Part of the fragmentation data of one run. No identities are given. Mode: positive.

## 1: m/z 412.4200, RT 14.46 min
212.2405:27 213.2432:4 227.2031:10 230.2513:100 231.2545:13

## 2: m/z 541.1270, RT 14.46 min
109.0996:1 151.0628:1 163.0023:1 192.0131:1 201.8209:1 223.0960:1 224.1153:1 235.9013:1 243.0964:1 273.2784:1 282.0631:1 283.0503:1 284.0435:1 352.2408:1 385.1914:1 497.2957:1 503.8304:2 541.1246:100

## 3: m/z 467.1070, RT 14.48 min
73.0498:1 85.1083:1 88.0225:1 114.0961:1 143.0726:1 202.1760:2 208.1296:1 209.0126:1 230.2602:1 236.1567:1 270.2832:1 312.9709:1 421.3523:1 458.2776:1 460.0276:1 464.4002:1 467.1088:100

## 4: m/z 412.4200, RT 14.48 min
212.2409:25 213.2436:4 227.2042:11 230.2514:100 231.2555:13

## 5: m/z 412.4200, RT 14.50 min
212.2394:26 227.2056:11 230.2513:100 231.2544:10

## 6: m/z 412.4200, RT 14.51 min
116.0552:7 212.2415:26 227.2061:4 230.2510:100 231.2533:12 394.4054:7

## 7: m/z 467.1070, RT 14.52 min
108.0934:1 120.0975:1 128.1409:1 149.9431:1 174.1337:1 195.2000:1 195.9991:1 213.1500:4 218.0309:1 230.2480:1 240.0797:1 259.0576:1 270.9924:1 363.6807:1 378.1689:2 427.2199:1 456.4626:1 467.1057:100

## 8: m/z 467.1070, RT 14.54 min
61.0331:1 81.0740:2 95.0903:1 117.9828:1 145.1085:1 151.1523:1 208.1710:1 226.2407:2 228.2020:1 234.0454:2 244.2710:1 254.2508:1 298.3105:1 379.1808:1 450.0568:1 459.2010:4 464.7117:1 467.1049:100

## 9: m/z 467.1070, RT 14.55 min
94.0779:4 95.0883:3 105.0751:4 133.1066:3 139.1113:4 147.1196:3 160.1145:7 180.0659:3 200.1168:6 240.2394:8 251.0821:4 256.2804:3 270.2775:5 279.2132:3 293.9853:5 298.3103:4 428.2406:3 467.1061:100

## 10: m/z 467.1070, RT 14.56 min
131.0816:6 132.0482:5 134.0954:4 137.0415:4 140.0646:3 143.0776:3 169.0996:3 198.1172:4 210.1297:4 214.0744:11 230.2567:4 239.1494:4 255.0880:3 267.1242:4 298.3105:6 305.9802:4 409.3320:4 467.1073:100

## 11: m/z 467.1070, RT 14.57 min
84.0812:9 139.0694:7 149.9967:7 155.0030:5 158.0987:14 163.1483:5 200.9467:5 214.1587:8 219.2187:5 227.2576:6 245.2765:6 303.1892:8 324.2703:9 325.1697:6 368.3995:7 427.2088:5 429.2976:5 467.1060:100

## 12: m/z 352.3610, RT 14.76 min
86.0986:24 112.0772:1 142.1245:1 156.1423:2 212.0073:1 352.3599:100

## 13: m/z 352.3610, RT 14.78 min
84.0833:3 86.0990:29 142.1228:4 170.1553:1 270.0591:2 352.3605:100

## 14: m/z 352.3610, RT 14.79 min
86.0989:29 140.1062:2 156.1397:1 212.0090:2 270.0661:2 352.3608:100

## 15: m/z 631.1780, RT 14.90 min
269.0006:1 283.0525:1 284.0407:1 615.4750:2 631.1739:100

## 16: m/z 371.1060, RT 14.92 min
73.0491:61 74.0505:7 133.0155:14 147.0680:9 149.0483:7 207.0353:11 222.9404:18 248.9906:38 250.9711:100 251.9737:16 252.9550:19 252.9722:7 265.0222:32 266.0253:12 267.0027:99 268.0042:22 268.9847:13 281.0552:30

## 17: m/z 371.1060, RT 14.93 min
73.0492:57 133.0160:11 149.0470:7 207.0363:7 222.9359:6 248.9917:29 249.9947:7 250.9722:100 251.9720:20 252.9575:26 253.9580:4 265.0233:18 267.0033:77 268.0036:18 268.9914:21 281.0530:16 282.0577:4

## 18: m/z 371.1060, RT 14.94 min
73.0495:63 133.0173:10 147.0708:7 149.0487:6 207.0339:15 222.9425:13 248.9923:35 249.9901:5 250.9716:100 251.9697:19 252.9526:25 253.9509:6 265.0246:24 266.0210:5 267.0032:93 268.0030:18 268.9985:15 281.0549:29

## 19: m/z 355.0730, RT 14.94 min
73.0496:71 74.0517:8 88.0230:5 178.9599:9 222.9325:8 222.9469:20 224.9554:4 250.9708:100 251.9663:10 252.9660:23 267.0029:64 267.9984:7 268.9922:19

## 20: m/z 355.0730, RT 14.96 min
73.0493:50 88.0214:13 95.0875:5 116.0531:21 146.1020:5 222.9391:8 222.9534:5 250.9700:100 251.9558:11 251.9859:5 252.9493:17 252.9591:9 252.9707:13 253.9526:4 254.9677:8 267.0020:54 268.9856:7 270.9640:7

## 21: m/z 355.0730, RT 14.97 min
73.0484:52 88.0221:8 105.0678:5 116.0552:16 208.0090:7 222.9352:49 223.9399:8 250.9739:100 251.0343:20 251.9684:24 252.9484:16 252.9674:39 253.9648:9 267.0043:77 267.9980:6 268.9934:33 270.1839:6 319.0988:6

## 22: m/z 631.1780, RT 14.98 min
207.0377:1 209.0359:1 283.0494:1 323.1750:4 328.0232:1 485.2538:1 552.5642:1 575.4753:1 631.1754:100

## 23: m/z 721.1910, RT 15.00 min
239.0867:1 283.0492:1 721.1877:100

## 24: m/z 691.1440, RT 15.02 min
690.1633:10 691.1445:100

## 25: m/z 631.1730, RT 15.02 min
103.0527:1 156.0757:2 179.0083:1 209.0345:1 225.0580:2 285.0490:2 285.0869:2 301.0620:3 319.2384:1 323.1776:2 331.2887:1 343.0159:1 359.0604:1 359.2463:1 486.8347:2 522.5067:1 613.4572:2 631.1775:100

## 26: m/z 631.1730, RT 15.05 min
83.0929:2 94.0736:2 133.1054:2 244.2653:2 270.2473:2 283.0637:3 285.0440:2 309.0822:2 319.2263:5 321.2478:2 391.3311:2 398.2708:2 445.1910:2 596.8978:2 602.5018:2 613.4605:2 615.4762:2 631.1764:100

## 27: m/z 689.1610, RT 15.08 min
343.0186:1 689.1626:100

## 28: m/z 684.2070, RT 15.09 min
73.0492:14 147.0681:38 149.0477:9 207.0360:40 208.0369:4 221.0881:35 222.0897:5 267.0024:30 268.0048:7 268.9884:6 281.0549:24 324.9908:13 341.0214:100 342.0219:26 343.0184:11 355.0720:12 356.0737:4 400.9904:9

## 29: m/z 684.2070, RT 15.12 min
73.0492:11 147.0681:35 149.0483:9 207.0352:33 208.0367:4 221.0874:34 222.0887:5 267.0021:30 268.0045:6 268.9862:6 281.0549:23 282.0547:5 324.9902:12 341.0219:100 342.0224:26 343.0200:14 355.0726:11 400.9871:8

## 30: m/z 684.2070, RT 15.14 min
73.0493:15 147.0679:33 149.0482:9 207.0353:36 208.0365:5 221.0875:36 222.0884:5 267.0030:29 268.0029:6 268.9895:5 281.0541:23 282.0547:5 324.9885:15 341.0215:100 342.0215:24 343.0202:13 355.0733:13 400.9889:11

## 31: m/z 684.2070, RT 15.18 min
73.0497:13 147.0681:34 149.0483:9 207.0357:34 208.0365:5 221.0877:32 222.0888:5 267.0030:29 268.0049:5 268.9886:7 281.0545:23 282.0542:4 324.9904:12 341.0214:100 342.0216:25 343.0193:13 355.0731:11 400.9875:11

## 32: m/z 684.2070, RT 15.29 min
73.0495:14 147.0682:29 149.0471:6 207.0359:30 208.0330:4 221.0879:32 267.0032:24 268.0024:8 268.9845:5 281.0537:22 282.0531:4 324.9908:11 341.0215:100 342.0224:26 343.0198:10 355.0730:11 400.9898:13

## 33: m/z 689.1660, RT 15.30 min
343.0201:1 689.1636:100

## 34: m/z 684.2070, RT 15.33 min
73.0488:16 147.0685:38 149.0483:5 207.0360:38 221.0882:38 222.0874:9 223.0668:6 225.0465:5 267.0018:24 268.0024:8 268.9831:7 281.0546:24 324.9884:15 341.0225:100 342.0225:20 343.0215:8 355.0725:12 400.9873:11

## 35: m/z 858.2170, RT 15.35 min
856.2104:4 858.2107:100

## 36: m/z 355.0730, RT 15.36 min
73.0475:37 74.0406:16 75.0458:9 88.0262:20 116.0517:11 136.0058:15 222.9384:26 223.9458:10 250.9678:100 250.9929:9 251.9692:33 251.9862:9 252.9728:11 254.9332:9 265.2336:13 267.0073:79 268.0081:16 268.9823:19

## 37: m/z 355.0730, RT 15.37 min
72.0478:6 73.0497:52 74.0528:5 116.0526:12 173.9908:6 192.9786:5 202.1680:5 207.0388:11 222.9369:26 224.9278:7 250.9714:100 251.1100:5 251.9719:12 252.9606:6 267.0023:90 268.0056:18 269.0025:15 269.9840:13

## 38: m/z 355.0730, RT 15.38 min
69.0688:4 73.0500:57 88.0220:5 116.0554:18 178.9696:6 206.9974:9 250.9690:100 251.9716:23 252.9547:33 267.0031:35 267.9949:13 268.0077:6 268.0146:6 268.9956:17 270.9821:5

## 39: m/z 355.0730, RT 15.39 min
73.0496:88 74.0504:6 81.0735:4 88.0211:13 91.0546:4 116.0551:9 193.0943:4 222.9384:8 248.9903:7 250.9708:100 251.0744:11 251.9691:26 252.9621:13 254.9369:21 267.0037:57 268.0073:23 268.9917:24 270.9766:7

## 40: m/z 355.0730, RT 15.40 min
73.0495:41 74.0486:7 88.0247:19 116.0549:11 206.9913:5 207.0075:7 207.0387:6 222.9460:9 248.9868:5 250.9713:100 251.9732:28 252.9486:25 252.9717:13 253.9698:4 267.0026:76 268.0039:23 268.9985:25 269.9803:6

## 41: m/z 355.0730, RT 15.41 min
73.0493:57 75.0447:5 88.0219:8 116.0577:10 148.0902:6 178.9647:9 207.0000:5 222.9407:15 250.9728:100 251.9664:23 252.9522:22 253.9622:5 267.0031:70 268.0060:23 268.9923:13 269.9871:5 270.9764:6 286.0131:5

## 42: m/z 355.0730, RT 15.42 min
73.0500:49 74.0475:11 88.0243:8 116.0552:27 134.0777:6 212.8940:8 213.0090:12 223.9418:8 241.9443:10 250.9692:100 252.9478:18 252.9615:11 254.9340:11 267.0010:35 268.0063:26 268.9820:9 269.9965:10 319.0654:6

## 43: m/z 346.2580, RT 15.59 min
109.0126:4 136.0240:3 148.0229:2 149.0320:45 150.0365:9 162.0394:24 163.0421:3 346.2593:100

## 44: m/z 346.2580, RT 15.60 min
109.0123:3 136.0244:4 148.0244:2 149.0318:42 150.0387:8 151.0335:2 162.0388:24 163.0451:4 346.2596:100

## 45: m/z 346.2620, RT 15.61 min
109.0130:4 136.0238:3 148.0238:2 149.0319:44 150.0388:8 162.0398:23 163.0418:3 346.2597:100

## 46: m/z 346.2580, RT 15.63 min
109.0112:4 136.0232:2 148.0249:3 149.0316:42 150.0369:10 151.0256:2 162.0400:23 163.0439:3 346.2592:100

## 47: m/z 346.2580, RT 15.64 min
108.0055:2 109.0146:5 136.0272:3 149.0328:47 150.0399:5 162.0395:18 163.0454:4 176.0540:3 346.2593:100

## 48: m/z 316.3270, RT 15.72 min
57.0711:6 70.0645:10 75.0303:5 85.1042:15 88.0767:100 89.0821:9 91.0582:6 102.0956:10 104.0563:5 106.0883:56 106.1040:7 126.9538:7 141.0617:6 179.8446:7 219.0749:7 298.3109:13 300.3116:6 316.3233:65

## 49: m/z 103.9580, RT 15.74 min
54.9880:15 65.0421:64 66.0516:17 67.0561:25 77.0452:16 78.0350:29 79.0586:43 92.0522:86 93.0590:100

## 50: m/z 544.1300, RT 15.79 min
543.1241:100 543.1874:1 544.1241:61

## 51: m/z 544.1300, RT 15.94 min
543.1240:100 543.1876:1 544.1229:65

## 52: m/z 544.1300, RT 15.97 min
543.1243:100 544.1246:60

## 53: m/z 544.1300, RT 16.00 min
221.1266:1 544.1234:100

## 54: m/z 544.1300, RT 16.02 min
487.3297:2 544.1221:100

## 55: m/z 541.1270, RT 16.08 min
270.9821:1 541.1254:100

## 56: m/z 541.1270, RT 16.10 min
541.1255:100

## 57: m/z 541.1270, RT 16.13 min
541.1253:100

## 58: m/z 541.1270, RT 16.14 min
170.0857:1 254.1865:1 539.3445:1 541.1251:100

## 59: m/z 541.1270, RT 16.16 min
282.0500:1 453.4857:1 486.1110:1 512.5339:1 526.2823:1 541.1257:100

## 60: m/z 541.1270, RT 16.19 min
133.1024:1 202.0092:1 326.8664:1 342.2229:1 423.6593:1 427.3099:1 502.4337:1 503.4693:1 525.3395:1 528.8314:1 530.7493:1 541.1252:100

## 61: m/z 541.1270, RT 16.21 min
79.9682:1 80.0347:1 142.0703:1 159.1132:1 225.0800:1 279.2491:1 283.0589:1 299.0189:1 341.2551:1 534.7307:1 541.1262:100

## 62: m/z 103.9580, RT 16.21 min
65.0406:76 77.0440:44 79.0591:27 80.0539:73 89.0410:28 92.0534:99 93.0560:42 93.0624:100

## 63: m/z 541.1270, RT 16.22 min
71.9905:1 97.0677:1 147.0301:1 148.0713:1 169.0903:1 174.1234:1 195.9881:1 209.0332:1 249.9403:1 278.7163:1 285.0560:1 309.1735:1 348.3354:1 365.3596:1 427.3515:2 499.3609:1 533.0318:1 541.1259:100

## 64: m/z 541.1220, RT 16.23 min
83.0650:1 101.0705:1 146.1095:1 157.1508:2 188.0972:1 207.0437:1 268.2224:1 278.0146:1 283.0439:1 297.2694:1 414.8988:1 500.7553:1 533.8145:1 539.0092:1 541.1246:100

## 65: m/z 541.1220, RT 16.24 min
101.0842:1 115.0579:1 147.0733:1 175.1372:1 269.0331:1 294.9299:1 329.9694:1 341.2626:1 356.2940:1 405.2549:1 408.3048:1 414.2256:1 417.2343:1 428.8477:1 441.2185:1 499.3851:1 514.3719:1 541.1241:100

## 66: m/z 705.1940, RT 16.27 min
328.9630:1 705.1940:100

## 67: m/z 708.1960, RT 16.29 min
362.1906:2 418.2521:3 419.2531:1 474.3150:8 475.3217:2 530.3851:2 706.1875:2 708.1922:100

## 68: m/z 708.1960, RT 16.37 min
418.2511:1 474.3230:4 706.1935:4 708.1927:100

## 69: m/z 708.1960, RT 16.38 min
418.2451:1 474.3219:2 706.1991:2 708.1936:100

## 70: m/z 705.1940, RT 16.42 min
704.4956:1 705.1944:100 705.4994:1

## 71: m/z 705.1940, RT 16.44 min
335.0093:1 380.3202:1 705.1945:100

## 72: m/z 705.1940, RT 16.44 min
116.0455:1 364.1535:1 432.8676:1 545.8555:1 594.6294:1 671.4590:1 705.1950:100

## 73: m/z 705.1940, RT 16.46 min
71.0752:1 210.1311:1 253.1096:1 257.1353:1 264.2673:1 267.0021:1 268.9835:1 282.0841:1 303.0667:1 327.0794:1 361.4136:1 439.2391:1 450.3103:1 483.0803:1 622.8089:1 680.4885:1 687.5415:1 705.1946:100

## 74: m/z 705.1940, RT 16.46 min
139.0774:1 149.0211:1 292.2073:1 303.3171:1 314.2010:1 328.9708:1 375.2057:1 385.2592:1 418.2672:1 448.1253:1 503.3693:1 587.3871:1 602.9236:1 621.3534:1 691.7275:1 703.0420:1 703.6888:1 705.1931:100

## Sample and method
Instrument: Xevo G2 Q-Tof
Preparation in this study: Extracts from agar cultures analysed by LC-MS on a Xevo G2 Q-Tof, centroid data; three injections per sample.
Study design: Bacillus velezensis was grown alone and in co-culture with the pathogens Burkholderia glumae, Gaeumannomyces graminis and Rhizoctonia solani on LB or PDA. Extracts from monocultures, co-culture zones and interaction zones were compared with medium blanks to study metabolites produced during antagonism.
Run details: run type: medium control; medium: LB
Dataset: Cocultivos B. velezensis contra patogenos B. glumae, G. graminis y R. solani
